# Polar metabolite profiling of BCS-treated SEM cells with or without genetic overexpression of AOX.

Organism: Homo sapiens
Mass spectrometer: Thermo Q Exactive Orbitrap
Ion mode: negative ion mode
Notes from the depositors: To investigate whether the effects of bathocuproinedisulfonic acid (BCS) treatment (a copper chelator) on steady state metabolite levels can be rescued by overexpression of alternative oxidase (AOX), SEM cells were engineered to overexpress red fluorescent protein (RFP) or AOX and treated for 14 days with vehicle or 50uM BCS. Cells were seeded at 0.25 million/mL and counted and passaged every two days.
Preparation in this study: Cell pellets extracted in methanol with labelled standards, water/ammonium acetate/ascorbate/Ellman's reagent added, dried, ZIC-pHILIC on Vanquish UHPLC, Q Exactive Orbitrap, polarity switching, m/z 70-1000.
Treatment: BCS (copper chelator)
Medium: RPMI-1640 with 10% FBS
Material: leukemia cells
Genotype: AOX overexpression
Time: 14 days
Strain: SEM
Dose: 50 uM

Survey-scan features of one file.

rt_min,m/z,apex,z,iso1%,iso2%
5.69,776.963,2.1e5,-,-,-
5.69,185.155,2.0e5,-,-,-
5.69,249.150,1.8e5,-,-,-
5.69,156.001,1.6e5,-,-,-
5.69,394.883,1.6e5,-,-,-
5.69,169.087,1.6e5,-,-,-
5.69,197.979,1.6e5,-,-,-
5.69,626.955,1.2e5,-,-,-
5.69,209.003,9.6e4,-,-,-
5.69,250.145,8.2e4,-,-,-
5.72,178.992,5.0e5,-,-,-
5.72,108.004,3.4e5,-,-,-
5.72,458.903,3.0e5,-,-,-
5.72,165.019,2.9e5,-,-,-
5.72,76.970,2.8e5,-,-,-
5.72,166.015,2.2e5,-,-,-
5.72,122.007,1.7e5,-,-,-
5.72,171.066,1.7e5,-,-,-
5.72,244.007,9.3e4,-,-,-
5.72,241.144,7.7e4,-,-,-
5.74,199.170,5.3e5,-,-,-
5.74,257.994,5.0e5,-,-,-
5.74,584.976,2.1e5,-,-,-
5.74,87.996,1.6e5,-,-,-
5.74,137.024,1.5e5,-,-,-
5.74,124.018,1.5e5,-,-,-
5.74,114.020,1.4e5,-,-,-
5.74,136.994,1.1e5,-,-,-
5.74,277.944,1.1e5,-,-,-
5.74,232.993,1.1e5,-,-,-
5.74,92.022,8.8e4,-,-,-
5.74,256.973,7.7e4,-,-,-
5.74,291.007,6.8e4,-,-,-
5.77,426.937,6.7e5,-,-,-
5.77,166.054,4.1e5,-,-,-
5.77,625.952,4.0e5,-,-,-
5.77,187.042,3.6e5,-,-,-
5.77,595.984,1.6e5,-,-,-
5.77,125.047,1.5e5,-,-,-
5.77,417.950,1.1e5,-,-,-
5.77,261.149,9.1e4,-,-,-
5.77,428.934,7.6e4,-,-,-
5.79,143.108,9.1e5,-,-,-
5.79,129.092,3.9e5,-,-,-
5.79,151.040,3.2e5,-,-,-
5.79,185.118,1.3e5,-,-,-
5.79,116.035,1.3e5,-,-,-
5.79,561.989,1.1e5,-,-,-
5.79,291.974,1.0e5,-,-,-
5.79,367.991,6.7e4,-,-,-
5.79,312.172,6.3e4,-,-,-
5.81,322.980,7.8e4,-,-,-
5.82,293.176,5.0e5,-,-,-
5.82,101.061,4.2e5,-,-,-
5.82,171.103,3.7e5,-,-,-
5.82,233.155,3.1e5,-,-,-
5.82,143.071,2.6e5,-,-,-
5.82,241.217,1.8e5,-,-,-
5.82,226.018,1.7e5,-,-,-
5.82,213.186,1.4e5,-,-,-
5.82,269.212,9.7e4,-,-,-
5.82,371.066,9.5e4,-,-,-
5.82,131.071,9.4e4,-,-,-
5.82,84.444,6.7e4,-,-,-
5.84,260.980,1.1e6,-,-,-
5.84,230.990,9.4e5,-,-,-
5.84,227.005,5.6e5,-,-,-
5.84,106.996,4.7e5,-,-,-
5.84,416.947,3.7e5,-,-,-
5.84,350.004,1.9e5,-,-,-
5.84,241.020,1.6e5,-,-,-
5.84,258.004,1.2e5,-,-,-
5.84,149.009,1.1e5,-,-,-
5.84,427.940,8.7e4,-,-,-
5.87,112.988,6.7e5,-,-,-
5.87,84.332,2.7e5,-,-,-
5.87,395.173,2.2e5,-,-,-
5.87,242.176,1.4e5,-,-,-
5.87,198.061,9.4e4,-,-,-
5.87,239.140,7.4e4,-,-,-
5.87,277.181,5.4e4,-,-,-
5.89,171.139,5.3e5,-,-,-
5.89,366.987,4.0e5,-,-,-
5.89,311.169,3.4e5,-,-,-
5.89,108.003,2.4e5,-,-,-
5.89,205.160,1.5e5,-,-,-
5.89,169.098,1.3e5,-,-,-
5.89,95.014,1.1e5,-,-,-
5.89,160.062,9.0e4,-,-,-
5.89,275.135,8.7e4,-,-,-
5.91,395.008,4.9e5,-,-,-
5.91,394.762,1.8e5,-,-,-
5.91,258.010,1.7e5,-,-,-
5.91,395.914,1.2e5,-,-,-
5.91,396.022,1.1e5,-,-,-
5.91,395.926,8.8e4,-,-,-
5.91,306.949,6.9e4,-,-,-
5.92,115.076,8.9e5,-,-,-
5.92,339.200,1.6e5,-,-,-
5.92,326.188,6.3e4,-,-,-
5.94,80.780,1.2e5,-,-,-
5.94,127.076,9.9e4,-,-,-
5.94,185.112,9.5e4,-,-,-
5.94,218.024,8.4e4,-,-,-
5.94,293.996,5.4e4,-,-,-
5.94,232.007,5.4e4,-,-,-
5.94,307.112,5.1e4,-,-,-
5.94,389.018,5.0e4,-,-,-
5.97,145.014,1.0e6,-,-,-
5.97,144.030,2.0e5,-,-,-
5.97,141.092,1.0e5,-,-,-
5.97,608.975,1.0e5,-,-,-
5.97,294.179,9.5e4,-,-,-
5.97,334.996,9.0e4,-,-,-
5.97,377.054,7.7e4,-,-,-
5.97,229.958,6.6e4,-,-,-
5.97,762.969,6.0e4,-,-,-
5.97,239.129,6.0e4,-,-,-
5.97,257.239,5.3e4,-,-,-
5.99,245.038,7.5e4,-,-,-
5.99,135.971,1.5e5,-,-,-
5.99,395.179,1.1e5,-,-,-
5.99,152.035,1.1e5,-,-,-
5.99,96.970,1.1e5,-,-,-
5.99,418.044,1.0e5,-,-,-
5.99,141.019,9.9e4,-,-,-
5.99,129.030,9.5e4,-,-,-
5.99,222.982,7.6e4,-,-,-
5.99,231.012,7.0e4,-,-,-
6.01,390.036,9.6e5,-,-,-
6.01,289.037,4.3e5,1,15,-
6.01,288.041,1.3e5,-,-,-
6.01,423.059,8.7e4,-,-,-
6.02,352.015,5.7e5,-,-,-
6.02,73.029,2.1e5,-,-,-
6.02,208.986,2.1e5,-,-,-
6.02,185.155,1.7e5,-,-,-
6.02,563.008,1.1e5,-,-,-
6.02,157.051,1.1e5,-,-,-
6.02,407.028,9.9e4,-,-,-
6.02,201.982,9.7e4,-,-,-
6.02,164.035,8.1e4,-,-,-
6.02,226.013,7.7e4,-,-,-
6.02,180.991,7.4e4,-,-,-
6.02,244.007,5.5e4,-,-,-
6.02,334.853,5.1e4,-,-,-
6.03,469.010,6.7e4,-,-,-
6.04,102.020,1.1e6,-,-,-
6.04,87.009,8.7e5,-,-,-
6.04,71.014,4.7e5,-,-,-
6.04,365.036,3.4e5,-,-,-
6.04,131.091,2.8e5,-,-,-
6.04,394.987,2.7e5,-,-,-
6.04,390.049,2.7e5,-,-,-
6.04,120.999,2.6e5,-,-,-
6.04,148.033,2.4e5,-,-,-
6.04,373.022,2.4e5,-,-,-
6.04,127.004,2.3e5,-,-,-
6.04,219.015,1.7e5,-,-,-
6.04,509.034,1.6e5,1,26,-
6.04,197.996,1.5e5,-,-,-
6.04,154.995,1.3e5,-,-,-
6.04,199.098,1.3e5,-,-,-
6.04,564.022,1.2e5,-,-,-
6.04,415.010,1.1e5,-,-,-
6.04,100.004,1.1e5,-,-,-
6.04,175.013,9.6e4,-,-,-
6.04,136.101,9.5e4,-,-,-
6.04,158.998,8.5e4,-,-,-
6.04,263.041,8.5e4,-,-,-
6.04,228.205,8.2e4,-,-,-
6.04,197.913,7.8e4,-,-,-
6.04,402.061,6.4e4,-,-,-
6.04,228.001,6.4e4,-,-,-
6.04,381.079,6.2e4,-,-,-
6.04,487.021,5.9e4,-,-,-
6.04,245.039,5.3e4,-,-,-
6.06,363.031,1.2e5,-,-,-
6.06,275.038,9.1e4,-,-,-
6.06,480.072,7.3e4,-,-,-
6.06,409.043,1.1e6,1,15,-
6.06,83.014,6.9e5,-,-,-
6.06,172.025,1.3e5,-,-,-
6.06,116.035,9.4e4,-,-,-
6.06,235.035,9.4e4,-,-,-
6.06,367.991,8.3e4,-,-,-
6.06,389.053,7.6e4,-,-,-
6.06,517.212,5.9e4,-,-,-
6.06,440.970,5.3e4,-,-,-
6.06,125.002,4.9e4,-,-,-
6.08,362.946,1.3e5,-,-,-
6.08,422.003,1.2e5,-,-,-
6.09,165.041,9.5e5,-,-,-
6.09,226.996,5.1e5,-,-,-
6.09,364.052,3.8e5,1,16,-
6.09,780.953,3.1e5,-,-,-
6.09,115.004,3.1e5,-,-,-
6.09,229.977,2.2e5,-,-,-
6.09,527.043,2.2e5,1,45,-
6.09,114.020,1.4e5,-,-,-
